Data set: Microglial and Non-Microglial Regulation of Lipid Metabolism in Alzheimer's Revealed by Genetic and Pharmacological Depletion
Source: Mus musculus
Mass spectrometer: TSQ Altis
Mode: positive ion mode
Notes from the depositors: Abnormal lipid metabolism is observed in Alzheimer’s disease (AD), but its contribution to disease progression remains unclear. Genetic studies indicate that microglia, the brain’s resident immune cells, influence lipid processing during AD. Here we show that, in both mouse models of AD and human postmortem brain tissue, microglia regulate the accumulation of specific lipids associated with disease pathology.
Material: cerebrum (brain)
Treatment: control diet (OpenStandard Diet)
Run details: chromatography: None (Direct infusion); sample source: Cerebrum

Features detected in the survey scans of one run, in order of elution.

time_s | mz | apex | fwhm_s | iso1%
4 | 592.4 | 1.5e5 | 7 | -
4 | 664.2 | 5.8e4 | 6 | -
5 | 498.1 | 1.0e5 | 7 | -
5 | 744.1 | 4.1e4 | 6 | -
6 | 564.8 | 1.6e5 | 8 | -
6 | 493.5 | 6.9e4 | 5 | -
6 | 630.6 | 6.5e4 | 5 | -
7 | 619.1 | 4.3e5 | 6 | -
7 | 572.6 | 1.8e5 | 4 | -
7 | 536.9 | 1.0e5 | 9 | -
7 | 635.7 | 7.5e4 | 5 | -
7 | 646.6 | 3.0e4 | 5 | -
8 | 662.8 | 1.3e5 | 6 | -
8 | 746.5 | 5.5e4 | 10 | -
9 | 602.0 | 6.0e4 | 4 | -
9 | 692.7 | 6.0e4 | 7 | -
10 | 638.6 | 9.9e4 | 4 | -
10 | 645.9 | 6.1e4 | 6 | -
10 | 572.2 | 4.4e5 | 4 | -
10 | 654.8 | 1.2e5 | 6 | -
10 | 550.6 | 8.9e4 | 10 | -
10 | 580.8 | 7.9e4 | 3 | -
10 | 777.9 | 4.2e4 | 5 | -
11 | 547.2 | 1.0e5 | 11 | -
11 | 512.4 | 4.9e4 | 4 | -
12 | 618.6 | 2.6e5 | 4 | -
12 | 591.9 | 2.2e5 | 6 | -
12 | 624.7 | 1.9e5 | 7 | -
12 | 531.5 | 7.9e4 | 5 | -
12 | 705.1 | 7.7e4 | 13 | -
12 | 643.5 | 5.6e4 | 4 | -
12 | 802.8 | 4.7e4 | 9 | -
12 | 751.5 | 4.4e4 | 4 | -
13 | 724.0 | 3.6e4 | 6 | -
14 | 623.4 | 1.1e5 | 5 | -
14 | 642.8 | 8.2e4 | 4 | -
14 | 670.8 | 7.9e4 | 7 | -
16 | 661.0 | 1.4e5 | 7 | -
16 | 704.9 | 6.6e4 | 5 | -
